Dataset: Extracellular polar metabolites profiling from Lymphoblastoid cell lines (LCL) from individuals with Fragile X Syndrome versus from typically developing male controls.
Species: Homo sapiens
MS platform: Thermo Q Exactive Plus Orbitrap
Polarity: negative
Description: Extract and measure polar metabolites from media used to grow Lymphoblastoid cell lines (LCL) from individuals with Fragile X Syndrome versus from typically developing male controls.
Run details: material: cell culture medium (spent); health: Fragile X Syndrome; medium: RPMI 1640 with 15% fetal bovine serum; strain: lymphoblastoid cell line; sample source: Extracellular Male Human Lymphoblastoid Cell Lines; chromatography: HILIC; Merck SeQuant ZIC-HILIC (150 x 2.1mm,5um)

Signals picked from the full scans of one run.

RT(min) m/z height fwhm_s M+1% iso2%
2.14 230.997 1.3e6 7 8 5
2.16 236.078 1.5e6 6 8 9
2.16 188.111 1.3e6 7 12 -
2.18 106.040 1.7e7 9 - -
2.18 83.024 3.8e6 14 - -
2.18 157.122 3.2e6 7 9 -
2.18 109.039 3.2e6 83 - -
2.18 120.056 1.5e6 78 - -
2.18 134.035 1.4e6 14 - -
2.18 82.028 1.2e6 41 - -
2.18 105.045 1.2e6 163 - -
2.18 144.056 6.0e5 17 - -
2.20 220.101 8.5e5 7 12 -
2.20 80.964 6.8e5 147 - -
2.21 498.290 1.1e6 8 34 3
2.23 192.048 2.3e7 7 11 5
2.23 333.092 1.3e7 6 16 4
2.23 289.102 4.7e6 6 15 4
2.23 433.017 9.5e5 5 22 6
2.23 584.358 4.8e5 8 27 7
2.23 667.191 1.4e6 7 38 11
2.25 641.212 6.5e5 10 37 10
2.28 143.107 2.2e6 7 9 -
2.28 556.326 7.4e5 9 32 6
2.32 307.112 1.4e7 7 16 4
2.32 187.006 3.6e6 9 8 5
2.32 229.134 1.3e6 8 17 -
2.33 370.108 5.4e5 8 16 4
2.35 242.176 5.0e5 6 15 -
2.38 448.307 1.1e6 7 28 5
2.39 129.091 8.5e5 9 7 -
2.42 107.035 6.9e6 103 - -
2.42 83.024 3.3e6 16 - -
2.42 91.029 1.9e6 109 - -
2.42 82.028 1.1e6 61 - -
2.42 107.043 9.1e5 99 9 -
2.42 82.040 8.1e5 76 - -
2.44 182.045 2.7e6 7 8 -
2.47 129.055 8.9e6 7 6 -
2.47 285.126 6.8e5 5 17 -
